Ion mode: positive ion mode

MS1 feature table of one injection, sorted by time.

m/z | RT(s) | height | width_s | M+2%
475.257 | 549 | 1.4e1 | 8 | -
102.092 | 549 | 9.1e0 | 3 | -
236.940 | 550 | 1.0e1 | 5 | -
169.985 | 551 | 1.7e1 | 7 | -
113.020 | 551 | 1.2e1 | 6 | -
486.107 | 551 | 1.1e1 | 6 | -
156.969 | 551 | 1.2e1 | 4 | -
433.243 | 552 | 3.3e1 | 4 | -
154.995 | 552 | 1.7e1 | 7 | -
139.991 | 553 | 2.0e1 | 11 | -
117.939 | 553 | 1.3e1 | 4 | -
171.998 | 553 | 1.6e1 | 4 | -
112.519 | 553 | 1.1e1 | 6 | -
140.997 | 553 | 1.0e1 | 6 | -
113.017 | 553 | 9.1e0 | 9 | -
156.973 | 554 | 1.6e1 | 4 | -
184.994 | 554 | 1.9e1 | 3 | -
115.968 | 555 | 2.2e1 | 13 | -
389.197 | 555 | 1.0e1 | 4 | -
433.252 | 555 | 2.6e1 | 5 | -
153.990 | 556 | 1.2e1 | 3 | -
419.230 | 556 | 2.9e1 | 4 | -
165.990 | 556 | 1.2e1 | 2 | -
114.973 | 557 | 1.3e1 | 5 | -
158.009 | 558 | 2.6e1 | 7 | -
130.012 | 558 | 1.2e1 | 11 | -
139.993 | 558 | 2.3e1 | 5 | -
112.956 | 558 | 1.2e1 | 3 | -
111.987 | 559 | 2.5e1 | 28 | -
149.955 | 560 | 1.0e1 | 3 | -
111.523 | 562 | 2.1e1 | 18 | -
117.936 | 562 | 9.1e0 | 5 | -
130.011 | 562 | 1.5e1 | 3 | -
112.523 | 562 | 1.5e1 | 5 | -
113.021 | 562 | 1.4e1 | 5 | -
387.194 | 563 | 1.1e1 | 4 | -
184.990 | 564 | 2.1e1 | 2 | -
143.963 | 564 | 1.7e1 | 16 | -
158.004 | 565 | 2.7e1 | 4 | -
139.992 | 565 | 2.7e1 | 8 | -
114.972 | 565 | 1.1e1 | 3 | -
258.888 | 565 | 1.0e1 | 4 | -
130.010 | 569 | 1.4e1 | 4 | -
144.992 | 570 | 9.1e0 | 5 | -
112.518 | 572 | 1.2e1 | 7 | -
111.988 | 573 | 2.2e1 | 9 | -
128.954 | 575 | 4.8e1 | 39 | -
130.011 | 575 | 1.3e1 | 5 | -
117.963 | 575 | 1.2e1 | 2 | -
258.892 | 575 | 1.0e1 | 6 | -
241.896 | 576 | 1.4e1 | 4 | -
182.988 | 578 | 1.3e1 | 7 | -
115.969 | 579 | 2.0e1 | 14 | -
158.008 | 580 | 2.1e1 | 11 | -
417.253 | 580 | 9.9e0 | 5 | -
111.985 | 581 | 2.2e1 | 10 | -
111.522 | 582 | 2.2e1 | 41 | -
1179.409 | 583 | 1.2e1 | 4 | -
159.967 | 586 | 1.8e1 | 6 | -
156.977 | 587 | 2.0e1 | 3 | -
115.967 | 587 | 2.0e1 | 5 | -
112.956 | 587 | 1.0e1 | 7 | -
143.964 | 588 | 1.6e1 | 4 | -
1179.637 | 589 | 1.6e1 | 3 | -
953.502 | 589 | 1.4e1 | 10 | -
1179.379 | 590 | 1.6e1 | 4 | -
183.088 | 590 | 1.6e1 | 4 | -
172.000 | 590 | 1.4e1 | 7 | -
141.989 | 591 | 1.5e1 | 6 | -
944.099 | 591 | 9.1e0 | 4 | -
184.984 | 591 | 2.3e1 | 6 | -
111.525 | 591 | 2.0e1 | 5 | -
1191.886 | 591 | 1.0e1 | 8 | -
114.973 | 591 | 1.0e1 | 19 | -
154.990 | 592 | 1.9e1 | 8 | -
112.518 | 592 | 1.1e1 | 7 | -
111.985 | 593 | 2.0e1 | 8 | -
139.991 | 594 | 2.8e1 | 5 | -
158.004 | 595 | 1.8e1 | 6 | -
117.966 | 595 | 1.7e1 | 4 | -
1179.625 | 595 | 1.2e1 | 5 | -
145.942 | 596 | 1.4e1 | 5 | -
112.522 | 596 | 1.2e1 | 3 | -
114.977 | 597 | 1.0e1 | 4 | -
125.972 | 597 | 9.1e0 | 2 | -
182.993 | 597 | 9.1e0 | 3 | -
130.011 | 598 | 1.4e1 | 5 | -
139.993 | 599 | 2.5e1 | 4 | -
182.983 | 600 | 2.0e1 | 4 | -
111.981 | 601 | 2.0e1 | 6 | -
112.519 | 601 | 1.1e1 | 7 | -
112.965 | 602 | 1.7e1 | 6 | -
258.890 | 602 | 1.2e1 | 5 | -
415.218 | 602 | 1.7e1 | 4 | -
113.018 | 602 | 1.2e1 | 3 | -
142.991 | 602 | 1.1e1 | 2 | -
141.964 | 603 | 4.7e1 | 11 | -
184.989 | 604 | 2.2e1 | 8 | -
241.888 | 604 | 2.2e1 | 6 | -
416.219 | 604 | 1.0e1 | 7 | -
169.981 | 605 | 1.8e1 | 6 | -
113.015 | 605 | 1.5e1 | 5 | -
154.993 | 606 | 2.1e1 | 7 | -
101.073 | 606 | 1.0e1 | 5 | -
360.318 | 606 | 1.5e1 | 5 | -
143.964 | 606 | 1.4e1 | 5 | -
159.972 | 606 | 1.3e1 | 5 | -
153.984 | 607 | 1.0e1 | 5 | -
446.254 | 607 | 1.0e1 | 6 | -
114.974 | 607 | 9.1e0 | 5 | -
130.011 | 608 | 1.6e1 | 7 | -
144.983 | 608 | 9.1e0 | 4 | -
117.957 | 608 | 1.5e1 | 11 | -
100.012 | 608 | 1.0e1 | 6 | -
184.985 | 610 | 2.4e1 | 9 | -
113.018 | 610 | 1.2e1 | 6 | -
241.890 | 610 | 1.3e1 | 3 | -
381.277 | 610 | 1.0e1 | 3 | -
128.956 | 611 | 4.5e1 | 10 | -
354.278 | 611 | 1.3e1 | 4 | -
368.157 | 611 | 1.2e1 | 4 | -
366.147 | 611 | 9.1e0 | 4 | -
346.299 | 612 | 3.3e1 | 13 | -
165.987 | 613 | 1.0e1 | 4 | -
117.960 | 613 | 9.1e0 | 4 | -
337.242 | 613 | 2.2e1 | 8 | -
113.014 | 614 | 1.6e1 | 3 | -
141.965 | 614 | 4.1e1 | 14 | -
135.124 | 614 | 1.6e1 | 4 | -
115.969 | 615 | 2.4e1 | 14 | -
347.309 | 615 | 1.2e1 | 6 | -
171.999 | 615 | 1.2e1 | 9 | -
360.316 | 616 | 1.7e1 | 7 | -
694.415 | 616 | 3.2e1 | 6 | -
730.294 | 616 | 2.3e1 | 7 | -
130.009 | 616 | 1.2e1 | 6 | -
659.367 | 617 | 2.2e1 | 12 | -
184.994 | 617 | 2.3e1 | 9 | -
366.153 | 617 | 9.1e0 | 3 | -
115.965 | 618 | 2.5e1 | 3 | -
141.003 | 618 | 1.4e1 | 4 | -
100.013 | 618 | 9.1e0 | 9 | -
111.520 | 618 | 2.3e1 | 8 | -
186.961 | 619 | 4.4e1 | 15 | -
139.994 | 619 | 2.7e1 | 6 | -
381.264 | 619 | 2.1e1 | 17 | -
390.328 | 620 | 2.9e1 | 8 | -
497.314 | 620 | 2.5e1 | 7 | -
111.987 | 620 | 2.3e1 | 13 | -
404.339 | 620 | 2.2e1 | 3 | -
128.953 | 621 | 4.6e1 | 4 | -
694.398 | 621 | 3.6e1 | 6 | -
115.969 | 621 | 1.8e1 | 3 | -
241.884 | 622 | 1.5e1 | 5 | -
677.376 | 622 | 1.0e1 | 6 | -
112.961 | 622 | 1.1e1 | 7 | -
476.277 | 623 | 2.5e1 | 9 | -
128.957 | 623 | 4.1e1 | 4 | -
130.013 | 623 | 1.4e1 | 11 | -
100.511 | 624 | 2.0e1 | 5 | -
113.017 | 624 | 1.6e1 | 10 | -
117.963 | 624 | 9.5e0 | 9 | -
114.974 | 624 | 9.1e0 | 3 | -
158.005 | 625 | 1.8e1 | 6 | -
404.344 | 625 | 1.7e1 | 6 | -
182.982 | 625 | 1.6e1 | 3 | -
223.996 | 625 | 9.1e0 | 3 | -
186.965 | 626 | 4.1e1 | 6 | -
696.412 | 626 | 1.7e1 | 7 | -
128.955 | 627 | 3.9e1 | 45 | -
366.148 | 627 | 1.9e1 | 2 | -
241.889 | 628 | 1.6e1 | 5 | -
139.990 | 629 | 3.2e1 | 33 | -
677.378 | 629 | 1.7e1 | 5 | -
241.896 | 629 | 1.4e1 | 5 | -
101.070 | 629 | 1.0e1 | 5 | -
367.152 | 630 | 3.8e1 | 9 | -
130.971 | 630 | 3.6e1 | 24 | -
366.152 | 630 | 2.2e1 | 8 | -
659.369 | 630 | 2.4e1 | 5 | -
695.410 | 631 | 3.9e1 | 7 | -
139.993 | 632 | 3.0e1 | 18 | -
184.989 | 632 | 2.3e1 | 11 | -
705.330 | 632 | 1.3e1 | 6 | -
367.150 | 632 | 3.7e1 | 12 | -
733.300 | 632 | 1.8e1 | 4 | -
368.142 | 633 | 2.3e1 | 4 | -
477.292 | 633 | 2.0e1 | 5 | -
732.302 | 633 | 1.8e1 | 8 | -
243.220 | 633 | 1.3e1 | 3 | -
171.999 | 633 | 1.2e1 | 7 | -
368.658 | 633 | 1.0e1 | 7 | -
335.266 | 633 | 3.0e1 | 11 | -
182.982 | 633 | 2.2e1 | 5 | -
515.330 | 633 | 2.0e1 | 11 | -
169.984 | 633 | 1.1e1 | 8 | -
223.992 | 633 | 1.0e1 | 3 | -
261.226 | 634 | 4.4e1 | 13 | -
154.996 | 635 | 1.8e1 | 6 | -
130.012 | 635 | 1.2e1 | 10 | -
159.970 | 635 | 9.2e0 | 8 | -
158.009 | 635 | 2.3e1 | 22 | -
111.983 | 635 | 2.2e1 | 5 | -
169.980 | 636 | 1.1e1 | 3 | -
153.992 | 637 | 1.0e1 | 3 | -
368.150 | 637 | 2.2e1 | 7 | -
113.016 | 637 | 1.5e1 | 7 | -
355.280 | 637 | 1.5e1 | 4 | -
186.966 | 638 | 4.2e1 | 5 | -
368.145 | 638 | 2.7e1 | 6 | -
677.386 | 638 | 1.7e1 | 12 | -
241.887 | 639 | 1.4e1 | 9 | -
705.829 | 639 | 1.0e1 | 5 | -
659.369 | 639 | 1.6e1 | 3 | -
186.963 | 640 | 3.6e1 | 5 | -
700.356 | 640 | 2.4e1 | 4 | -
733.295 | 640 | 1.7e1 | 6 | -
617.274 | 640 | 1.0e1 | 4 | -
117.968 | 643 | 9.1e0 | 6 | -
100.011 | 644 | 1.1e1 | 6 | -
184.995 | 644 | 1.8e1 | 5 | -
258.899 | 644 | 1.2e1 | 5 | -
497.321 | 645 | 1.0e1 | 6 | -
113.970 | 645 | 4.0e1 | 4 | -
182.983 | 645 | 1.8e1 | 4 | -
115.968 | 646 | 3.1e1 | 34 | -
130.969 | 646 | 3.1e1 | 16 | -
141.000 | 646 | 1.5e1 | 15 | -
452.242 | 646 | 1.3e1 | 3 | -
140.963 | 646 | 1.1e1 | 5 | -
158.006 | 646 | 1.9e1 | 5 | -
114.974 | 646 | 1.3e1 | 4 | -
101.071 | 647 | 1.0e1 | 6 | -
110.023 | 648 | 4.1e1 | 5 | -
111.523 | 648 | 2.5e1 | 32 | -
477.278 | 649 | 1.6e1 | 5 | -
139.991 | 649 | 3.3e1 | 9 | -
112.519 | 649 | 1.5e1 | 24 | -
186.962 | 650 | 4.4e1 | 5 | -
154.989 | 650 | 2.5e1 | 3 | -
143.964 | 650 | 2.0e1 | 16 | -
140.959 | 650 | 1.0e1 | 3 | -
278.221 | 652 | 1.6e1 | 4 | -
111.986 | 655 | 2.0e1 | 4 | -
186.962 | 655 | 4.2e1 | 7 | -
184.990 | 655 | 2.8e1 | 11 | -
113.016 | 655 | 1.6e1 | 4 | -
112.966 | 655 | 1.1e1 | 3 | -
159.971 | 656 | 1.2e1 | 6 | -
241.891 | 657 | 2.0e1 | 5 | -
145.954 | 657 | 1.2e1 | 3 | -
158.005 | 658 | 1.8e1 | 12 | -
101.074 | 658 | 1.2e1 | 12 | -
141.001 | 658 | 1.1e1 | 5 | -
117.964 | 658 | 1.2e1 | 4 | -
172.002 | 659 | 1.1e1 | 10 | -
577.276 | 660 | 2.5e1 | 6 | -
100.015 | 660 | 9.1e0 | 14 | -
140.996 | 662 | 1.7e1 | 8 | -
113.019 | 662 | 1.2e1 | 6 | -
169.981 | 662 | 1.2e1 | 7 | -
143.966 | 663 | 2.1e1 | 11 | -
112.962 | 663 | 1.2e1 | 7 | -
145.935 | 663 | 1.0e1 | 4 | -
186.964 | 663 | 3.6e1 | 6 | -
130.971 | 664 | 3.0e1 | 37 | -
158.007 | 664 | 1.8e1 | 4 | -
102.013 | 664 | 9.8e0 | 3 | -
595.298 | 664 | 1.0e1 | 2 | -
243.890 | 664 | 1.0e1 | 5 | -
291.206 | 665 | 1.0e1 | 3 | -
141.961 | 665 | 3.7e1 | 9 | -
577.296 | 665 | 2.0e1 | 2 | -
334.249 | 666 | 1.2e1 | 4 | -
143.964 | 667 | 2.4e1 | 11 | -
111.985 | 667 | 1.3e1 | 3 | -
130.012 | 667 | 1.1e1 | 11 | -
487.251 | 668 | 1.4e1 | 10 | -
505.271 | 668 | 1.4e1 | 4 | -
184.991 | 668 | 3.2e1 | 3 | -
113.019 | 669 | 1.8e1 | 4 | -
241.889 | 670 | 2.0e1 | 6 | -
158.006 | 670 | 2.0e1 | 5 | -
505.261 | 670 | 1.8e1 | 4 | -
144.988 | 670 | 9.1e0 | 7 | -
165.992 | 671 | 1.1e1 | 4 | -
101.075 | 672 | 1.1e1 | 5 | -
117.962 | 672 | 1.1e1 | 4 | -
635.208 | 673 | 1.8e1 | 4 | -
184.987 | 674 | 2.2e1 | 6 | -
487.261 | 674 | 1.3e1 | 6 | -
580.303 | 674 | 1.3e1 | 4 | -
111.984 | 674 | 1.2e1 | 5 | -
579.289 | 674 | 4.1e1 | 7 | -
165.989 | 674 | 1.2e1 | 7 | -
1014.565 | 674 | 9.1e0 | 4 | -
112.519 | 675 | 1.6e1 | 6 | -
291.207 | 675 | 1.5e1 | 5 | -
353.278 | 675 | 3.2e1 | 3 | -
115.971 | 675 | 2.0e1 | 5 | -
113.018 | 676 | 1.6e1 | 3 | -
633.205 | 676 | 1.4e1 | 4 | -
115.966 | 677 | 2.1e1 | 6 | -
143.966 | 677 | 2.5e1 | 11 | -
117.966 | 677 | 1.4e1 | 9 | -
1015.062 | 677 | 1.2e1 | 7 | -
337.282 | 678 | 1.4e1 | 9 | -
182.967 | 678 | 1.4e1 | 5 | -
497.330 | 678 | 1.2e1 | 3 | -
1353.085 | 678 | 1.2e1 | 5 | -
243.888 | 678 | 9.1e0 | 10 | -
154.998 | 679 | 2.0e1 | 6 | -
158.004 | 679 | 2.0e1 | 7 | -
558.177 | 679 | 9.1e0 | 5 | -
111.986 | 680 | 1.6e1 | 5 | -
141.964 | 681 | 4.1e1 | 4 | -
139.993 | 681 | 3.9e1 | 43 | -
537.307 | 681 | 1.2e1 | 3 | -
186.967 | 682 | 3.8e1 | 11 | -
241.888 | 682 | 1.7e1 | 4 | -
354.279 | 682 | 1.2e1 | 3 | -
165.990 | 682 | 1.0e1 | 4 | -
100.013 | 683 | 1.1e1 | 13 | -
470.242 | 683 | 1.6e1 | 4 | -
111.985 | 683 | 1.6e1 | 12 | -
140.998 | 683 | 1.5e1 | 6 | -
469.138 | 683 | 1.0e1 | 4 | -
169.981 | 683 | 9.1e0 | 3 | -
117.968 | 684 | 1.1e1 | 2 | -
527.245 | 684 | 2.1e1 | 7 | -
559.184 | 685 | 1.7e1 | 6 | -
452.245 | 685 | 1.7e1 | 7 | -
489.263 | 685 | 1.4e1 | 6 | -
165.985 | 686 | 1.2e1 | 6 | -
532.344 | 686 | 2.7e1 | 7 | -
287.635 | 686 | 2.0e1 | 8 | -
488.256 | 687 | 3.3e1 | 7 | -
115.968 | 687 | 2.7e1 | 9 | -
171.999 | 687 | 9.1e0 | 5 | -
482.336 | 688 | 1.4e1 | 7 | -
632.197 | 688 | 1.3e1 | 6 | -
130.011 | 688 | 9.9e0 | 4 | -
635.207 | 689 | 2.4e1 | 8 | -
507.277 | 689 | 2.0e1 | 3 | -
143.961 | 689 | 2.3e1 | 5 | -
601.272 | 689 | 1.2e1 | 4 | -
229.052 | 689 | 1.1e1 | 8 | -
580.302 | 690 | 2.2e1 | 5 | -
115.971 | 690 | 2.0e1 | 6 | -
561.192 | 690 | 2.0e1 | 5 | -
141.962 | 690 | 4.1e1 | 6 | -
261.224 | 690 | 2.8e1 | 6 | -
143.969 | 690 | 2.2e1 | 4 | -
619.253 | 690 | 2.2e1 | 9 | -
130.973 | 690 | 1.9e1 | 8 | -
334.249 | 690 | 1.8e1 | 11 | -
186.962 | 691 | 3.5e1 | 7 | -
505.260 | 691 | 2.9e1 | 6 | -
128.956 | 691 | 2.8e1 | 6 | -
169.986 | 691 | 1.1e1 | 7 | -
117.962 | 691 | 1.1e1 | 10 | -
527.248 | 692 | 1.6e1 | 7 | -
241.886 | 692 | 1.4e1 | 4 | -
460.297 | 693 | 2.1e1 | 4 | -
633.205 | 693 | 2.0e1 | 5 | -
288.632 | 693 | 1.7e1 | 11 | -
355.282 | 693 | 1.2e1 | 6 | -
112.962 | 693 | 1.2e1 | 6 | -
143.967 | 694 | 2.2e1 | 4 | -
559.180 | 694 | 1.1e1 | 7 | -
309.218 | 694 | 1.1e1 | 5 | -
596.320 | 694 | 1.8e1 | 6 | -
538.311 | 695 | 2.4e1 | 8 | -
635.209 | 695 | 2.3e1 | 5 | -
597.305 | 695 | 1.5e1 | 5 | -
637.194 | 695 | 1.1e1 | 9 | -
223.997 | 695 | 1.0e1 | 2 | -
110.020 | 696 | 4.2e1 | 270 | -
165.989 | 696 | 1.2e1 | 5 | -
243.220 | 696 | 1.0e1 | 5 | -
354.276 | 696 | 3.8e1 | 9 | -
412.214 | 696 | 1.8e1 | 6 | -
601.264 | 696 | 1.0e1 | 4 | -
101.072 | 697 | 1.3e1 | 7 | -
112.516 | 697 | 1.1e1 | 5 | -
568.236 | 698 | 2.1e1 | 10 | -
546.374 | 698 | 1.6e1 | 5 | -
839.501 | 698 | 1.2e1 | 3 | -
581.301 | 698 | 9.1e0 | 7 | -
337.281 | 699 | 2.8e1 | 9 | -
532.355 | 699 | 4.4e1 | 18 | -
568.243 | 699 | 2.0e1 | 6 | -
169.985 | 699 | 1.1e1 | 7 | -
158.011 | 701 | 1.7e1 | 4 | -
533.356 | 701 | 1.1e1 | 6 | -
184.992 | 701 | 2.6e1 | 12 | -
597.307 | 701 | 1.7e1 | 3 | -
137.970 | 701 | 9.1e0 | 5 | -
112.971 | 701 | 9.1e0 | 4 | -
139.994 | 702 | 4.2e1 | 3 | -
